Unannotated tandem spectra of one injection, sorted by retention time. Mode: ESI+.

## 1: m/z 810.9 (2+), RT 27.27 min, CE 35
665.9 ... 7; 666.5 ... 8; 679.9 ... 36; 680.6 ... 35; 722.7 ... 16; 727.7 ... 7; 736.7 ... 100; 737.7 ... 16; 788.2 ... 17; 793.7 ... 8; 994.6 ... 5; 1065.6 ... 9; 1066.6 ... 5; 1164.5 ... 19; 1165.7 ... 12; 1166.7 ... 5; 1221.6 ... 11; 1222.7 ... 7

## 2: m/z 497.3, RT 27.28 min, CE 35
184.2 ... 42; 478.4 ... 100; 479.4 ... 25; 480.4 ... 4

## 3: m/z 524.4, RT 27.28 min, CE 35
184.1 ... 88; 185.2 ... 4; 504.4 ... 26; 505.6 ... 11; 506.5 ... 100; 507.5 ... 28

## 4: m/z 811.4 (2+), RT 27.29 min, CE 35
666.1 ... 25; 679.9 ... 50; 680.6 ... 57; 681.7 ... 9; 722.6 ... 28; 728.4 ... 8; 736.4 ... 100; 737.1 ... 96; 738.1 ... 12; 787.9 ... 18; 788.7 ... 23; 793.2 ... 16; 1065.6 ... 16; 1164.6 ... 31; 1165.6 ... 19; 1166.6 ... 7; 1221.7 ... 17; 1222.7 ... 10

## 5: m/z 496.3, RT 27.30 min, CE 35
184.1 ... 40; 478.4 ... 100; 479.5 ... 24

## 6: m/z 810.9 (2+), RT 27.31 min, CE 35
665.9 ... 11; 666.6 ... 9; 680.1 ... 52; 681.1 ... 12; 722.8 ... 14; 727.7 ... 6; 736.7 ... 100; 737.6 ... 20; 788.3 ... 12; 789.1 ... 6; 793.7 ... 7; 994.6 ... 4; 1065.6 ... 9; 1164.7 ... 17; 1165.6 ... 10; 1166.5 ... 4; 1221.7 ... 8; 1222.7 ... 7

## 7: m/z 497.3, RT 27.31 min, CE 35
184.1 ... 44; 478.4 ... 100; 479.5 ... 28; 480.5 ... 4

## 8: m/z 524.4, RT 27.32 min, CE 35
184.2 ... 87; 185.2 ... 4; 383.4 ... 4; 504.4 ... 28; 505.4 ... 8; 506.5 ... 100; 507.5 ... 27

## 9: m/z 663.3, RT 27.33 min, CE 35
211.1 ... 6; 217.2 ... 6; 269.2 ... 8; 271.1 ... 6; 281.3 ... 100; 283.3 ... 8; 299.2 ... 16; 409.5 ... 9; 417.4 ... 10; 427.3 ... 13; 435.3 ... 57; 453.2 ... 91; 471.2 ... 45; 473.1 ... 44; 609.4 ... 9; 627.2 ... 62; 644.6 ... 11; 645.2 ... 95

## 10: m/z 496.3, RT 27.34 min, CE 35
184.2 ... 46; 478.4 ... 100; 479.4 ... 22

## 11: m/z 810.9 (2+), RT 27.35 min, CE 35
666.1 ... 19; 680.1 ... 61; 681.1 ... 11; 722.6 ... 17; 723.4 ... 5; 727.7 ... 6; 736.7 ... 100; 737.7 ... 17; 788.2 ... 13; 789.1 ... 4; 792.9 ... 6; 793.6 ... 9; 1065.5 ... 10; 1066.6 ... 6; 1164.6 ... 20; 1165.7 ... 13; 1221.7 ... 8; 1222.7 ... 7

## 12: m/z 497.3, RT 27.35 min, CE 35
184.1 ... 43; 478.4 ... 100; 479.4 ... 27; 480.5 ... 3

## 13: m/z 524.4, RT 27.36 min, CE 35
184.2 ... 71; 185.2 ... 6; 383.3 ... 4; 504.4 ... 19; 506.4 ... 100; 507.5 ... 22

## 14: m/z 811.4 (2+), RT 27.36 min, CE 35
666.2 ... 15; 680.1 ... 54; 681.2 ... 10; 722.7 ... 16; 727.8 ... 5; 736.6 ... 100; 737.7 ... 22; 788.2 ... 16; 793.1 ... 8; 794.0 ... 5; 994.6 ... 4; 1065.6 ... 8; 1066.6 ... 5; 1164.5 ... 17; 1165.5 ... 12; 1166.6 ... 4; 1221.6 ... 8; 1222.7 ... 6

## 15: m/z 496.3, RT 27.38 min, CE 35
184.1 ... 40; 478.4 ... 100; 479.4 ... 20

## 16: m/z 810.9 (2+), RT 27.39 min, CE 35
665.8 ... 9; 666.6 ... 9; 680.1 ... 68; 681.1 ... 13; 722.6 ... 20; 727.7 ... 6; 736.6 ... 100; 737.6 ... 23; 788.1 ... 20; 789.1 ... 5; 792.8 ... 5; 793.7 ... 8; 1065.5 ... 12; 1066.5 ... 5; 1164.6 ... 23; 1165.6 ... 14; 1221.6 ... 9; 1222.6 ... 8

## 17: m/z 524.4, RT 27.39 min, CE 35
184.1 ... 80; 185.2 ... 7; 472.4 ... 3; 504.4 ... 21; 505.7 ... 13; 506.5 ... 100; 507.5 ... 23

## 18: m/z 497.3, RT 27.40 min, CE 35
184.1 ... 35; 478.4 ... 100; 479.4 ... 21; 480.5 ... 4

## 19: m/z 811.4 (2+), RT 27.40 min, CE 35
666.1 ... 12; 680.1 ... 53; 681.0 ... 8; 722.6 ... 14; 723.6 ... 5; 728.6 ... 4; 736.7 ... 100; 737.5 ... 16; 738.2 ... 6; 788.5 ... 12; 793.3 ... 4; 794.2 ... 6; 1065.7 ... 9; 1164.6 ... 19; 1165.6 ... 11; 1166.6 ... 4; 1221.7 ... 9; 1222.7 ... 7

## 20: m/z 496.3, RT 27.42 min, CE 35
184.1 ... 42; 478.4 ... 100; 479.5 ... 21

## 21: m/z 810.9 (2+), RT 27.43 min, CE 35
665.8 ... 9; 666.6 ... 13; 680.2 ... 58; 681.2 ... 9; 722.7 ... 16; 736.7 ... 100; 737.5 ... 10; 738.1 ... 5; 787.9 ... 7; 788.6 ... 9; 792.9 ... 5; 793.8 ... 5; 1065.6 ... 10; 1164.6 ... 18; 1165.6 ... 10; 1166.7 ... 5; 1221.6 ... 8; 1222.7 ... 7

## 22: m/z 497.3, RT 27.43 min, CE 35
184.1 ... 40; 478.4 ... 100; 479.4 ... 24; 480.5 ... 4

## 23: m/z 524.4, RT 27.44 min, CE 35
184.1 ... 73; 185.2 ... 4; 504.5 ... 21; 506.4 ... 100; 507.4 ... 25

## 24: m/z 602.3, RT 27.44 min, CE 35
352.3 ... 5; 455.3 ... 100; 456.4 ... 23

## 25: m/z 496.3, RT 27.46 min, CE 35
184.1 ... 41; 478.4 ... 100; 479.4 ... 26

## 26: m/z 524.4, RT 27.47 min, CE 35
184.1 ... 72; 185.2 ... 3; 504.4 ... 20; 505.6 ... 9; 506.5 ... 100; 507.5 ... 26

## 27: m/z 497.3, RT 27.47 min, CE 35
184.1 ... 42; 478.4 ... 100; 479.4 ... 24; 480.5 ... 4

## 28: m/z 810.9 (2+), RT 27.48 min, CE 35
666.1 ... 33; 680.0 ... 68; 680.7 ... 35; 681.5 ... 10; 722.6 ... 19; 728.2 ... 9; 736.4 ... 100; 737.2 ... 90; 787.9 ... 12; 788.7 ... 12; 793.2 ... 19; 794.2 ... 9; 1065.5 ... 14; 1066.6 ... 9; 1164.6 ... 39; 1165.7 ... 24; 1221.6 ... 18; 1222.6 ... 10

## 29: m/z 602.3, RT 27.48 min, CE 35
352.3 ... 5; 370.4 ... 4; 455.4 ... 100; 456.4 ... 27

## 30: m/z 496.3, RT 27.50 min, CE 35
184.1 ... 43; 478.4 ... 100; 479.5 ... 20

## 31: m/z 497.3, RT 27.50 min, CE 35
184.1 ... 45; 478.4 ... 100; 479.4 ... 28; 480.4 ... 4

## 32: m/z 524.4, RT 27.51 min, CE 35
184.1 ... 74; 185.2 ... 5; 504.4 ... 19; 505.7 ... 12; 506.4 ... 100; 507.5 ... 23

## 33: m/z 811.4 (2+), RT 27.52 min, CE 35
666.1 ... 17; 679.9 ... 36; 680.6 ... 34; 681.6 ... 5; 722.7 ... 14; 727.8 ... 4; 735.9 ... 4; 736.7 ... 100; 737.6 ... 20; 788.1 ... 17; 792.8 ... 4; 793.6 ... 10; 1065.5 ... 8; 1066.5 ... 5; 1164.6 ... 19; 1165.6 ... 12; 1166.7 ... 5; 1221.7 ... 9

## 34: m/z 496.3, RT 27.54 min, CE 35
184.1 ... 42; 478.4 ... 100; 479.4 ... 23

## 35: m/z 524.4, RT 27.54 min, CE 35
184.2 ... 64; 504.4 ... 13; 506.4 ... 100; 507.5 ... 24

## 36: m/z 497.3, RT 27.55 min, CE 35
184.1 ... 41; 478.4 ... 100; 479.5 ... 22; 480.5 ... 4

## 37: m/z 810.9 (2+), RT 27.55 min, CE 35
665.9 ... 8; 666.6 ... 11; 680.2 ... 64; 681.2 ... 12; 722.5 ... 10; 723.2 ... 7; 736.7 ... 100; 737.7 ... 17; 788.2 ... 15; 788.9 ... 5; 793.4 ... 6; 794.2 ... 5; 994.5 ... 5; 1065.6 ... 8; 1164.7 ... 18; 1165.6 ... 10; 1221.7 ... 9; 1222.7 ... 6

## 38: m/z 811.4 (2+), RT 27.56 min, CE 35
666.0 ... 15; 666.8 ... 10; 679.8 ... 52; 680.6 ... 53; 722.7 ... 17; 736.5 ... 100; 737.1 ... 74; 738.0 ... 14; 787.9 ... 9; 788.7 ... 15; 793.7 ... 14; 1065.5 ... 12; 1066.6 ... 9; 1164.6 ... 26; 1165.6 ... 17; 1166.6 ... 7; 1221.6 ... 12; 1222.6 ... 7

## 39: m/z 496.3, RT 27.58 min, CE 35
184.1 ... 51; 478.4 ... 100; 479.5 ... 26

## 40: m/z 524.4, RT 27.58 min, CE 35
184.1 ... 79; 185.2 ... 4; 504.4 ... 19; 505.7 ... 11; 506.4 ... 100; 507.5 ... 25

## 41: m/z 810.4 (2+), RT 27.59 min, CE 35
666.2 ... 20; 680.1 ... 64; 681.1 ... 15; 722.4 ... 8; 723.2 ... 11; 727.7 ... 5; 736.6 ... 100; 737.6 ... 16; 788.2 ... 21; 789.1 ... 4; 793.6 ... 9; 994.6 ... 4; 1065.5 ... 7; 1066.6 ... 6; 1164.6 ... 18; 1165.6 ... 11; 1221.6 ... 9; 1222.6 ... 5

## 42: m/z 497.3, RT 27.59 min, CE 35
184.1 ... 39; 185.1 ... 3; 478.4 ... 100; 479.5 ... 26; 480.5 ... 4

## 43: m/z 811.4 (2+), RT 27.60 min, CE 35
666.1 ... 12; 679.9 ... 29; 680.6 ... 34; 681.6 ... 5; 722.7 ... 13; 727.8 ... 4; 736.6 ... 100; 737.6 ... 17; 788.1 ... 16; 789.3 ... 4; 793.4 ... 4; 794.4 ... 5; 1065.6 ... 8; 1066.6 ... 4; 1164.6 ... 16; 1165.6 ... 12; 1221.7 ... 8; 1222.7 ... 7

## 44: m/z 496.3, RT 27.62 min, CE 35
184.1 ... 42; 478.4 ... 100; 479.5 ... 21

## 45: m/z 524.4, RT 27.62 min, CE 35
184.1 ... 73; 185.2 ... 4; 504.5 ... 14; 505.8 ... 7; 506.5 ... 100; 507.5 ... 23

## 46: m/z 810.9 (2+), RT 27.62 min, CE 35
665.9 ... 17; 666.5 ... 14; 680.1 ... 89; 681.0 ... 16; 722.7 ... 26; 727.8 ... 9; 736.4 ... 100; 737.1 ... 95; 738.1 ... 8; 788.2 ... 25; 793.6 ... 9; 994.5 ... 9; 1065.6 ... 11; 1066.6 ... 8; 1164.6 ... 30; 1165.6 ... 21; 1221.7 ... 17; 1222.6 ... 10

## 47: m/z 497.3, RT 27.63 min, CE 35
184.1 ... 40; 478.4 ... 100; 479.5 ... 27; 480.5 ... 3

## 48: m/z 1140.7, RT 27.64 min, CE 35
1010.7 ... 5; 1054.8 ... 3; 1081.7 ... 100; 1082.7 ... 56; 1083.7 ... 19; 1084.8 ... 6; 1121.6 ... 32; 1122.7 ... 24; 1123.8 ... 8

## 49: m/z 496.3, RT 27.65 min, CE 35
184.1 ... 43; 478.4 ... 100; 479.5 ... 23

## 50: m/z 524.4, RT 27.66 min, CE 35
184.2 ... 68; 504.5 ... 15; 506.4 ... 100; 507.5 ... 22

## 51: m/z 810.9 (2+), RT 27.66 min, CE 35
666.1 ... 32; 680.1 ... 100; 681.2 ... 18; 722.7 ... 30; 728.0 ... 14; 736.3 ... 94; 737.1 ... 95; 738.0 ... 10; 788.0 ... 19; 788.6 ... 21; 793.2 ... 14; 1065.6 ... 14; 1066.6 ... 8; 1164.6 ... 31; 1165.6 ... 20; 1166.7 ... 7; 1221.6 ... 17; 1222.8 ... 8

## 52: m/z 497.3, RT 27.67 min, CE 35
184.1 ... 40; 185.2 ... 3; 478.5 ... 100; 479.4 ... 21; 480.5 ... 5

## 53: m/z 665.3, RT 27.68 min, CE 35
257.3 ... 10; 419.4 ... 4; 437.5 ... 10; 454.3 ... 7; 455.4 ... 50; 472.6 ... 17; 473.2 ... 100; 628.7 ... 3; 646.3 ... 7; 647.2 ... 9

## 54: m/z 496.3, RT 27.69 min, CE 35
184.2 ... 49; 478.4 ... 100; 479.4 ... 25

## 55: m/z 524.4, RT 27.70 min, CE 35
184.1 ... 56; 185.3 ... 3; 504.5 ... 12; 506.4 ... 100; 507.4 ... 24

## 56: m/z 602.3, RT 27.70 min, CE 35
352.4 ... 4; 455.3 ... 100; 456.3 ... 21

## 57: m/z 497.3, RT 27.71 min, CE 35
184.2 ... 44; 478.3 ... 100; 479.4 ... 23; 480.5 ... 4

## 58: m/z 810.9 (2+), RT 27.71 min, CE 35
666.0 ... 11; 666.7 ... 7; 680.1 ... 51; 681.1 ... 17; 722.7 ... 9; 723.4 ... 5; 727.7 ... 7; 736.7 ... 100; 737.5 ... 20; 787.9 ... 9; 788.6 ... 7; 793.2 ... 10; 994.5 ... 4; 1065.5 ... 8; 1164.6 ... 19; 1165.6 ... 9; 1221.6 ... 9; 1222.6 ... 10

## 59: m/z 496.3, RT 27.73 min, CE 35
184.1 ... 40; 478.4 ... 100; 479.4 ... 17

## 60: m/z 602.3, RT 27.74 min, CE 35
352.3 ... 4; 370.3 ... 4; 455.3 ... 100; 456.4 ... 23

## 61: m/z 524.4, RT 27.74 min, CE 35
184.1 ... 59; 185.2 ... 4; 504.4 ... 14; 506.4 ... 100; 507.5 ... 22

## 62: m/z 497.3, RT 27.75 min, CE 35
184.1 ... 42; 478.4 ... 100; 479.4 ... 25; 480.4 ... 4

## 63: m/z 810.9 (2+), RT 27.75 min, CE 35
666.1 ... 28; 680.1 ... 94; 681.2 ... 16; 722.5 ... 12; 723.1 ... 12; 736.4 ... 89; 737.1 ... 100; 738.1 ... 10; 787.9 ... 15; 788.6 ... 16; 793.2 ... 14; 794.1 ... 10; 1065.6 ... 15; 1066.5 ... 8; 1164.7 ... 33; 1165.7 ... 19; 1221.7 ... 16; 1222.7 ... 9

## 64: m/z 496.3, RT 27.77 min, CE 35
184.1 ... 42; 478.4 ... 100; 479.4 ... 25

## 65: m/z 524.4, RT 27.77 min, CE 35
184.1 ... 56; 185.2 ... 3; 504.4 ... 11; 506.4 ... 100; 507.5 ... 23

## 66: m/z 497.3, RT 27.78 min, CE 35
184.1 ... 43; 478.4 ... 100; 479.5 ... 28; 480.5 ... 5

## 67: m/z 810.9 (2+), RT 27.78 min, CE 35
666.1 ... 18; 667.0 ... 5; 680.1 ... 55; 681.2 ... 9; 722.7 ... 12; 727.7 ... 5; 736.7 ... 100; 737.6 ... 16; 788.2 ... 15; 789.1 ... 4; 793.4 ... 6; 994.5 ... 4; 1065.6 ... 7; 1164.6 ... 17; 1165.6 ... 12; 1166.5 ... 4; 1221.6 ... 7; 1222.6 ... 7

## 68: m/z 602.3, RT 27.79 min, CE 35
352.4 ... 4; 455.3 ... 100; 456.4 ... 24

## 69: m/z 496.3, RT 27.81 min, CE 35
184.1 ... 41; 478.4 ... 100; 479.4 ... 25

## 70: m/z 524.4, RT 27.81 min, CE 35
184.1 ... 58; 185.2 ... 5; 504.5 ... 8; 506.4 ... 100; 507.5 ... 22

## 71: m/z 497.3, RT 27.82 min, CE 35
184.1 ... 41; 478.4 ... 100; 479.4 ... 24; 480.4 ... 3

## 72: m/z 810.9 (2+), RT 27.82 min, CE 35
666.1 ... 14; 680.1 ... 64; 681.1 ... 11; 722.7 ... 16; 727.8 ... 7; 736.6 ... 100; 737.6 ... 19; 788.2 ... 17; 793.2 ... 5; 794.1 ... 7; 994.6 ... 5; 1065.6 ... 9; 1066.6 ... 7; 1164.6 ... 20; 1165.6 ... 13; 1166.8 ... 4; 1221.7 ... 8; 1222.6 ... 5

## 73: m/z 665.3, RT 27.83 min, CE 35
257.3 ... 7; 437.3 ... 9; 454.5 ... 4; 455.2 ... 40; 473.1 ... 100; 629.2 ... 6; 646.8 ... 6; 647.4 ... 3

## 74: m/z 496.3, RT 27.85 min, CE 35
184.2 ... 49; 478.5 ... 100; 479.4 ... 25

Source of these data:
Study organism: Solanum melongena
Instrument: LTQ-FT (Thermo Fisher Scientific)
This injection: organism: Solanum melongena; tissue: fruit; cultivar: Senryounigou
Study: Comparison of metabolites among eggplant fruit tissues
Accession: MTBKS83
